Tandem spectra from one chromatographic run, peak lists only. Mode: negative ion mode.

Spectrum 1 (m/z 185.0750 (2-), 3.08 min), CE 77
[250.0635, 16]
[219.1072, 28]
[204.7758, 16]
[187.3184, 18]
[185.0751, 267]
[163.0433, 19]
[106.9813, 26]
[95.4067, 16]
[80.9656, 28]
[79.9574, 1000]
[62.7010, 15]
[60.3802, 15]
[59.5302, 18]
[58.6986, 17]
[50.6673, 16]

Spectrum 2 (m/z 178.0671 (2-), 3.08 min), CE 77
[233.1209, 30]
[178.0677, 111]
[153.6587, 27]
[127.4940, 33]
[106.9813, 40]
[96.3179, 29]
[93.9732, 38]
[91.3327, 26]
[79.9574, 1000]
[79.4418, 28]
[74.3839, 31]
[69.7107, 28]
[63.6296, 27]
[52.3886, 31]

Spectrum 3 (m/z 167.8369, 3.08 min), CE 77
[132.8684, 1000]
[94.4002, 280]
[70.5175, 261]
[59.7749, 233]
[40.3087, 268]

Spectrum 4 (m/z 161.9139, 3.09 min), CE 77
[161.9137, 110]
[133.0903, 39]
[115.9209, 1000]
[99.9258, 278]
[73.9001, 35]
[61.9885, 601]

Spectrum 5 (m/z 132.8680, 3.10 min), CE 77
[132.8682, 1000]
[115.1483, 26]
[79.9769, 26]

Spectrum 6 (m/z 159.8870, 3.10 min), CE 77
[159.8878, 176]
[113.9267, 110]
[113.8941, 55]
[61.9884, 1000]
[45.9936, 61]

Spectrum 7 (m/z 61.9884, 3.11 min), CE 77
[61.9885, 1000]
[45.9935, 57]

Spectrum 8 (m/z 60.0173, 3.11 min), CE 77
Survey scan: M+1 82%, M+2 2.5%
[60.0173, 1000]
[59.9855, 6]

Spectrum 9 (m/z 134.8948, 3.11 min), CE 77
[134.8949, 1000]
[99.9263, 115]
[92.0254, 51]
[91.9258, 32]
[57.0749, 33]

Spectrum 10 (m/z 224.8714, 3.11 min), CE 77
[87.3408, 37]
[61.9885, 1000]
[57.4580, 39]

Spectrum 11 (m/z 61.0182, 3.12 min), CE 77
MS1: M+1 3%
[61.0182, 1000]

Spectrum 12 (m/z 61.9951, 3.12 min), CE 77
[45.9935, 1000]

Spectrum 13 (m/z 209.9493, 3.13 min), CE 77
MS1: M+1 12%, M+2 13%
[209.9494, 195]
[61.9885, 1000]

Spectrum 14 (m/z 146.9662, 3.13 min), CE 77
[61.9885, 1000]
[45.9935, 41]

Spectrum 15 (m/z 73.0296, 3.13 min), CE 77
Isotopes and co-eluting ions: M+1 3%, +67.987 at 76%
[73.0296, 1000]
[71.0794, 32]

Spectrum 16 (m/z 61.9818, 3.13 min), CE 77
[45.9935, 1000]

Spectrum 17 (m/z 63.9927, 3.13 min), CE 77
[63.9927, 1000]
[55.8441, 20]
[53.0122, 23]
[51.0166, 23]
[47.9977, 55]
[45.9936, 31]

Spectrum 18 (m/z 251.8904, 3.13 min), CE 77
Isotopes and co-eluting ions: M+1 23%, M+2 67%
[117.8733, 46]
[61.9884, 1000]

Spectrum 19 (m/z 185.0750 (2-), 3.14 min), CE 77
[305.9062, 26]
[261.1558, 19]
[233.1236, 24]
[219.1077, 26]
[205.0900, 21]
[185.0747, 123]
[155.9664, 20]
[105.8632, 19]
[93.9735, 24]
[80.9656, 24]
[79.9575, 1000]
[56.5893, 20]
[53.2312, 18]

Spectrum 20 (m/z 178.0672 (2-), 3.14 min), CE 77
[233.1207, 26]
[178.0680, 109]
[169.1358, 25]
[106.9811, 43]
[80.9652, 25]
[79.9575, 1000]
[68.5293, 24]
[55.3624, 23]
[55.0444, 23]
[51.8857, 25]

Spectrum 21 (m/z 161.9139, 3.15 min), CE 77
[161.9138, 127]
[115.9210, 1000]
[99.9261, 228]
[61.9885, 333]
[45.9936, 21]

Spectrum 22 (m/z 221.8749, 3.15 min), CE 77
[159.8871, 755]
[123.9024, 271]
[121.8354, 36]
[113.8942, 37]
[113.8835, 40]
[61.9885, 1000]

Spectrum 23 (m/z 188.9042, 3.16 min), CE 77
[150.0128, 109]
[142.9115, 254]
[61.9885, 1000]
[57.0843, 114]

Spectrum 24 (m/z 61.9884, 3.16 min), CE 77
[61.9885, 1000]
[45.9935, 59]

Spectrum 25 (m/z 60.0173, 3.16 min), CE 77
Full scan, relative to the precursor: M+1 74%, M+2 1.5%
[60.0173, 1000]
[59.9855, 9]

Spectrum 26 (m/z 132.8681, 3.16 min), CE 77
[132.8681, 1000]
[116.0205, 48]
[69.0546, 51]
[65.0149, 50]
[41.0147, 44]

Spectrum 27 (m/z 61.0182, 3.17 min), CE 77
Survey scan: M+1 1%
[61.0182, 1000]
[45.9936, 10]

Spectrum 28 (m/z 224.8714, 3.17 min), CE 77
[61.9885, 1000]
[61.3012, 30]

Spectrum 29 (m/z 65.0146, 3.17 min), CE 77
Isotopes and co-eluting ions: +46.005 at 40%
[65.0146, 1000]
[47.9945, 16]

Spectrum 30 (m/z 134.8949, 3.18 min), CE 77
[134.8950, 1000]
[99.9262, 189]
[66.0944, 48]

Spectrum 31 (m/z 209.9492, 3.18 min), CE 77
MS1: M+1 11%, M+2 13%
[209.9494, 221]
[61.9885, 1000]

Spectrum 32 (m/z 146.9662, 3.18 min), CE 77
[61.9885, 1000]
[45.9936, 40]

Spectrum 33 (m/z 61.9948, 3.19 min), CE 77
[45.9935, 1000]

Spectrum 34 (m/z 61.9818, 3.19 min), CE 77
[45.9936, 1000]

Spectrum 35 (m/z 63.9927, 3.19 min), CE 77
[63.9928, 1000]
[49.6366, 21]
[47.9977, 43]
[46.6749, 19]
[46.2911, 21]

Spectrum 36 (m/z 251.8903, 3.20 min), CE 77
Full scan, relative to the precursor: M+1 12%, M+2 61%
[179.9247, 59]
[166.0118, 51]
[151.8211, 48]
[61.9885, 1000]
[52.0647, 48]

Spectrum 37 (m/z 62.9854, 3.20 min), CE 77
[62.9855, 1000]
[51.9639, 35]
[46.9906, 74]

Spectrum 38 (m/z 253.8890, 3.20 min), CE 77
[237.8827, 102]
[100.0440, 104]
[63.9890, 117]
[61.9884, 1000]

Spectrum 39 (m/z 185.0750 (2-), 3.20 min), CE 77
[261.1534, 32]
[247.1399, 17]
[219.1070, 35]
[205.0927, 28]
[185.0749, 230]
[122.0047, 14]
[117.6386, 14]
[117.2894, 16]
[106.9813, 30]
[95.3030, 14]
[79.9575, 1000]
[77.1314, 13]
[64.6929, 18]
[50.7314, 13]

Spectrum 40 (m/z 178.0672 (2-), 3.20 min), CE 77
[233.1229, 23]
[224.3233, 18]
[178.0677, 114]
[116.1666, 19]
[106.9811, 41]
[93.3409, 19]
[85.9476, 18]
[80.9655, 41]
[79.9575, 1000]
[70.2353, 20]
[60.1835, 20]

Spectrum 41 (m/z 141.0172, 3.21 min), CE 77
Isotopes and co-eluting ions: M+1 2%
[73.9034, 25]
[69.0539, 24]
[59.0140, 1000]
[46.0284, 24]

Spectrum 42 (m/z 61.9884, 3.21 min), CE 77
[61.9885, 1000]
[45.9935, 56]

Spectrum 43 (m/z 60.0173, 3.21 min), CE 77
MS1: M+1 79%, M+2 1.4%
[60.0173, 1000]
[59.9854, 10]

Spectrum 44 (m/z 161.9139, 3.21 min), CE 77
[161.9139, 177]
[151.0028, 18]
[115.9210, 1000]
[99.9260, 224]
[61.9885, 428]
[45.9936, 24]
[42.0409, 18]

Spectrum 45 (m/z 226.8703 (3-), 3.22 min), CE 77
[393.1905, 816]
[387.8999, 979]
[305.9070, 970]
[250.4435, 866]
[107.5736, 961]
[94.1023, 1000]
[80.9612, 949]

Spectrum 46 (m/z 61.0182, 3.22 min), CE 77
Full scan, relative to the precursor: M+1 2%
[61.0182, 1000]

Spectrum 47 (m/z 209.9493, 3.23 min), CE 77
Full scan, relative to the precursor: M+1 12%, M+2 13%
[209.9494, 234]
[61.9885, 1000]

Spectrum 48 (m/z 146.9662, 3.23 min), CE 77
[105.0458, 10]
[61.9885, 1000]
[45.9936, 44]

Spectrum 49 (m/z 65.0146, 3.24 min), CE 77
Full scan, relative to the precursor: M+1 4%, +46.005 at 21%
[65.0147, 1000]
[52.7620, 13]

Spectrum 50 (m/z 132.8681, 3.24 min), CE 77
[132.8682, 1000]
[111.7700, 25]
[89.8310, 22]
[65.0147, 51]
[63.2725, 23]
[54.6567, 24]
[49.6446, 19]

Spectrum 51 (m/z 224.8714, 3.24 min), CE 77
[196.9729, 77]
[195.9655, 93]
[137.6358, 88]
[128.5121, 95]
[102.2941, 79]
[87.5742, 86]
[61.9885, 1000]

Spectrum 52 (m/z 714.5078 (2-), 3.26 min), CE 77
[1296.2577, 31]
[450.0667, 28]
[416.9944, 27]
[281.2488, 647]
[279.2350, 31]
[253.2174, 1000]
[253.1899, 22]
[253.1838, 41]
[196.0380, 41]

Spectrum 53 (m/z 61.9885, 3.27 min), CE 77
[61.9885, 1000]
[45.9935, 70]

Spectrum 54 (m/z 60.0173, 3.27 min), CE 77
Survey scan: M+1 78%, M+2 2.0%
[60.0173, 1000]

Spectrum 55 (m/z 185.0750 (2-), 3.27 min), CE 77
[261.5823, 10]
[261.1535, 27]
[247.1367, 24]
[233.1211, 23]
[219.1051, 18]
[205.0907, 21]
[191.0754, 25]
[185.0748, 163]
[177.0602, 14]
[163.0435, 10]
[122.0047, 11]
[121.5483, 10]
[120.9968, 13]
[107.9895, 15]
[106.9812, 32]
[80.9654, 14]
[80.5592, 11]
[79.9575, 1000]

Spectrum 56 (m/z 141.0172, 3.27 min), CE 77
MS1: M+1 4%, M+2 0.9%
[59.0139, 1000]
[48.8046, 15]
[47.9068, 15]
[47.4397, 15]
[41.7924, 17]

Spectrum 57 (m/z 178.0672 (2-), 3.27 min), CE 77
[283.1700, 21]
[178.0676, 92]
[106.9814, 52]
[95.2333, 23]
[92.7805, 23]
[80.9657, 26]
[79.9575, 1000]

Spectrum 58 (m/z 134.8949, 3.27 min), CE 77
[134.8946, 1000]
[99.9259, 156]

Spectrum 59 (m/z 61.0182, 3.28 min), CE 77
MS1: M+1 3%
[61.0182, 1000]

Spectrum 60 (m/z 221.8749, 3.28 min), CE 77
[186.1118, 76]
[159.8870, 680]
[123.9026, 156]
[121.1395, 72]
[113.9282, 88]
[61.9884, 1000]

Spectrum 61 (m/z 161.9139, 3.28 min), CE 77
[161.9124, 128]
[115.9209, 1000]
[99.9261, 223]
[61.9885, 734]

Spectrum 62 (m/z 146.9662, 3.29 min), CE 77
[146.9659, 12]
[61.9885, 1000]
[45.9936, 32]

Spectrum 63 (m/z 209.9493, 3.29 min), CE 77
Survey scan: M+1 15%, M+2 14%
[209.9494, 132]
[141.1670, 18]
[71.0339, 17]
[61.9885, 1000]
[54.0510, 18]

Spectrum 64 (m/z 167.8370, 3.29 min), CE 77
[167.8365, 79]
[147.6875, 70]
[132.8681, 1000]
[100.3304, 69]
[80.2625, 69]
[66.9333, 60]
[61.2229, 63]

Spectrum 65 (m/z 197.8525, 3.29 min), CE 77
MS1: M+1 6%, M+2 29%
[132.1426, 128]
[106.8452, 118]
[61.9885, 1000]
[50.9376, 118]

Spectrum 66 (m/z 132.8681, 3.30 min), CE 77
[132.8681, 1000]
[126.8812, 15]
[65.0148, 33]

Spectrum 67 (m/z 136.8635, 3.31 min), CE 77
[136.8630, 1000]
[99.9262, 48]
[94.9809, 48]
[45.9991, 33]

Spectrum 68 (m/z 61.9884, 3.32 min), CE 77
[61.9885, 1000]
[45.9935, 62]

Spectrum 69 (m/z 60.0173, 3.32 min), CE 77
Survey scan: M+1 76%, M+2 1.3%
[60.0173, 1000]
[59.9854, 6]

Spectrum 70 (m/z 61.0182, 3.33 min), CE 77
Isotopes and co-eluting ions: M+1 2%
[61.0182, 1000]

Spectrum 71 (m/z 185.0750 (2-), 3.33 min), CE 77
[275.1662, 13]
[261.1532, 30]
[247.1388, 31]
[233.1219, 18]
[219.1064, 16]
[205.0906, 17]
[191.0748, 15]
[185.0750, 147]
[177.0598, 13]
[163.0429, 17]
[149.0274, 12]
[122.0042, 10]
[107.9892, 11]
[106.9809, 29]
[80.9653, 20]
[79.9575, 1000]

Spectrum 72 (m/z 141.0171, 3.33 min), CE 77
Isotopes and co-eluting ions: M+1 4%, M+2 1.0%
[123.9887, 14]
[68.0226, 13]
[60.9512, 13]
[59.0139, 1000]
[47.0659, 14]

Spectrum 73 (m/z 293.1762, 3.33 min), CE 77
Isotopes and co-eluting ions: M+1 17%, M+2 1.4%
[274.8821, 87]
[236.1058, 530]
[221.1551, 1000]
[220.1472, 502]
[192.1157, 63]
[182.8822, 22]
[96.9604, 31]
[71.0142, 32]

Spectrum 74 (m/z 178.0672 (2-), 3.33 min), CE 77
[296.1851, 25]
[247.1384, 25]
[239.0549, 22]
[205.0905, 28]
[178.0676, 124]
[112.8290, 21]
[106.9808, 43]
[85.0061, 21]
[79.9575, 1000]
[66.9139, 18]
[63.1021, 20]
[63.0792, 20]

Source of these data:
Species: Escherichia coli
MS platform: Thermo Orbitrap Exploris 240
Treatment: untreated growth control
Time: 0 h
Material: bacterial cell pellet
Strain: clinical isolate
Data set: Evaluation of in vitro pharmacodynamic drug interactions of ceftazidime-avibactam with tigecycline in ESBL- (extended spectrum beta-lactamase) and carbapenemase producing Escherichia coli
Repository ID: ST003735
